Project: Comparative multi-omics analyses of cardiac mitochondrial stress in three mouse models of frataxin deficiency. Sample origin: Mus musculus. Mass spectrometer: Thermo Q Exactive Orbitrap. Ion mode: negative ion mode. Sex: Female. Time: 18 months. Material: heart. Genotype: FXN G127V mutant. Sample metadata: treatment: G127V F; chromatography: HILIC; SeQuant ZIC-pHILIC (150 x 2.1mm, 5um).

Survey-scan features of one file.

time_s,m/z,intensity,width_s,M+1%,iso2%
512,114.030,2.4e4,9,-,-
512,273.076,2.0e4,22,-,-
513,159.030,1.6e5,15,-,-
513,204.012,9.0e4,11,-,-
513,225.926,6.9e4,16,-,-
513,162.059,6.8e4,13,-,-
513,150.001,5.1e4,12,-,-
513,138.031,4.0e4,7,-,-
513,202.029,3.7e4,18,-,-
513,304.955,3.6e4,16,-,-
513,311.062,3.3e4,12,-,-
513,288.999,2.9e4,9,-,-
513,187.038,2.4e4,12,-,-
513,225.994,2.3e4,11,-,-
513,181.050,2.2e4,23,-,-
513,190.051,2.1e4,6,-,-
513,87.045,2.1e4,46,-,-
513,279.998,1.9e4,9,-,-
513,83.014,1.8e4,18,-,-
514,213.124,6.9e4,13,-,-
514,206.974,5.0e4,17,-,-
514,201.038,3.4e4,12,-,-
514,263.117,2.5e4,11,-,-
514,185.118,2.3e4,99,-,-
514,149.945,1.8e4,36,-,-
515,139.051,1.0e5,15,-,-
515,213.013,6.6e4,11,-,-
515,290.136,4.9e4,13,-,-
515,90.030,3.7e4,26,-,-
515,228.084,3.5e4,13,-,-
515,119.031,3.3e4,10,-,-
515,286.024,3.2e4,11,-,-
515,168.066,2.9e4,18,-,-
515,121.004,2.6e4,32,-,-
515,279.089,2.0e4,6,-,-
515,188.056,1.9e4,17,-,-
515,85.004,1.8e4,28,-,-
515,205.997,1.7e4,13,-,-
515,119.000,1.5e4,9,-,-
515,143.054,1.5e4,16,-,-
517,89.046,1.6e5,10,-,-
517,210.038,4.0e4,10,-,-
517,125.900,2.8e4,10,-,-
517,152.023,2.5e4,18,-,-
517,191.035,1.8e4,42,-,-
518,89.003,1.2e5,6,-,-
518,122.033,4.9e4,71,-,-
518,135.031,4.6e4,25,-,-
518,361.989,3.4e4,16,-,-
518,133.041,2.3e4,89,-,-
518,114.030,2.2e4,7,-,-
518,343.037,1.8e4,7,-,-
518,173.118,1.7e4,7,-,-
518,113.026,1.5e4,21,-,-
519,204.000,1.2e5,21,-,-
519,222.952,1.2e5,21,-,-
519,359.014,8.0e4,31,-,-
519,301.980,7.2e4,23,-,-
519,286.003,4.2e4,21,-,-
519,377.966,3.4e4,10,-,-
519,148.970,3.2e4,21,-,-
519,383.983,3.0e4,9,-,-
519,365.031,1.8e4,5,-,-
520,103.068,5.7e4,12,-,-
520,236.992,2.6e4,12,-,-
520,147.963,2.4e4,16,-,-
520,195.044,2.1e4,11,-,-
520,441.017,2.1e4,17,-,-
520,168.041,1.6e4,17,-,-
520,144.981,1.5e4,16,-,-
520,443.992,1.5e4,10,-,-
521,103.044,1.3e5,27,-,-
521,177.967,3.3e4,22,-,-
521,89.140,3.3e4,7,-,-
521,114.002,2.2e4,15,-,-
521,89.007,2.2e4,7,-,-
523,206.046,1.6e4,16,-,-
524,103.036,1.1e5,9,-,-
524,179.045,4.8e4,129,-,-
524,125.900,2.7e4,7,-,-
524,144.038,2.1e4,33,-,-
524,145.041,1.8e4,16,-,-
524,132.038,1.7e4,11,-,-
524,243.123,1.7e4,16,-,-
524,180.033,1.6e4,18,-,-
524,141.067,1.5e4,13,-,-
525,143.991,1.5e5,32,-,-
525,223.093,9.5e4,11,-,-
525,150.001,5.4e4,6,-,-
525,155.010,4.3e4,18,-,-
525,284.110,2.9e4,7,-,-
525,161.010,2.2e4,15,-,-
525,379.102,1.6e4,7,-,-
526,127.001,1.0e5,91,-,-
526,193.071,2.9e4,24,-,-
526,109.008,2.5e4,13,-,-
526,114.030,2.2e4,7,-,-
526,303.117,1.7e4,6,-,-
526,90.010,1.6e4,9,-,-
528,250.129,2.2e4,12,-,-
528,302.051,2.0e4,7,-,-
528,125.900,2.0e4,9,-,-
528,221.114,1.9e4,10,-,-
528,181.051,1.5e4,10,-,-
529,99.045,6.9e4,20,-,-
529,253.093,6.9e4,22,-,-
529,187.109,4.1e4,15,-,-
529,177.048,2.0e4,33,-,-
529,158.126,1.6e4,23,-,-
530,150.001,4.6e4,18,-,-
530,320.062,4.5e4,12,-,-
530,378.108,3.3e4,17,-,-
530,166.054,2.6e4,83,-,-
530,113.049,2.2e4,51,-,-
530,179.014,2.2e4,24,-,-
530,131.010,2.2e4,10,-,-
530,209.989,2.1e4,13,-,-
530,165.055,2.0e4,26,-,-
530,381.224,1.9e4,9,-,-
530,199.097,1.8e4,15,-,-
530,244.985,1.6e4,13,-,-
531,89.002,1.0e5,13,-,-
531,196.074,8.6e4,15,-,-
531,206.103,6.7e4,12,-,-
531,144.103,6.6e4,15,-,-
531,318.046,4.5e4,10,-,-
531,376.129,4.3e4,16,-,-
531,377.265,2.1e4,5,-,-
531,89.140,2.0e4,23,-,-
531,217.119,1.9e4,7,-,-
531,241.217,1.7e4,15,-,-
532,210.983,1.1e5,16,-,-
532,300.142,5.2e4,15,-,-
532,204.124,4.3e4,12,-,-
532,458.131,2.3e4,11,-,-
532,111.045,2.1e4,34,-,-
534,226.012,1.6e5,18,-,-
534,336.057,6.8e4,13,-,-
534,228.009,6.1e4,13,-,-
534,302.122,4.7e4,16,-,-
534,338.073,4.6e4,15,-,-
534,82.030,4.5e4,16,-,-
534,300.095,4.1e4,15,-,-
534,360.151,3.4e4,13,-,-
534,362.130,2.4e4,12,-,-
534,201.088,2.2e4,11,-,-
534,259.013,2.1e4,15,-,-
534,225.055,2.0e4,10,-,-
534,160.040,1.9e4,24,-,-
534,188.035,1.8e4,33,-,-
534,175.051,1.7e4,39,-,-
534,197.057,1.5e4,44,-,-
535,115.051,3.4e4,121,-,-
535,169.098,2.9e4,27,-,-
535,249.109,2.7e4,12,-,-
535,198.071,2.7e4,13,-,-
535,273.090,2.4e4,12,-,-
535,202.072,1.9e4,47,-,-
535,176.056,1.9e4,17,-,-
536,130.014,4.5e4,68,-,-
536,308.116,3.3e4,7,-,-
536,248.095,3.2e4,11,-,-
536,171.077,3.0e4,27,-,-
536,127.076,1.6e4,15,-,-
537,173.057,1.1e5,18,-,-
537,83.014,2.6e4,31,-,-
537,161.009,2.3e4,12,-,-
537,188.056,2.0e4,56,-,-
539,72.993,1.6e5,184,-,-
539,201.113,9.9e4,11,-,-
539,89.046,8.8e4,13,-,-
539,127.023,4.2e4,16,-,-
539,281.051,4.1e4,9,-,-
539,198.090,3.3e4,7,-,-
539,311.062,3.1e4,15,-,-
539,109.000,2.9e4,68,-,-
539,182.013,2.7e4,11,-,-
539,248.130,2.0e4,6,-,-
539,172.025,1.9e4,23,-,-
540,112.988,1.4e5,20,-,-
540,216.099,7.8e4,13,-,-
540,217.030,7.8e4,13,-,-
540,249.126,7.2e4,10,-,-
540,239.140,3.0e4,40,-,-
540,305.012,2.6e4,11,-,-
540,237.098,2.4e4,22,-,-
540,109.007,2.1e4,27,-,-
540,132.868,2.0e4,18,-,-
540,132.038,1.9e4,16,-,-
540,115.022,1.8e4,23,-,-
541,202.987,8.8e4,74,-,-
541,98.967,8.0e4,21,-,-
541,187.010,4.5e4,48,-,-
541,272.054,4.4e4,11,-,-
541,237.124,4.3e4,26,-,-
541,135.945,3.9e4,70,-,-
541,207.044,3.6e4,15,-,-
541,181.085,3.4e4,15,-,-
541,203.067,3.3e4,10,-,-
541,210.098,3.0e4,12,-,-
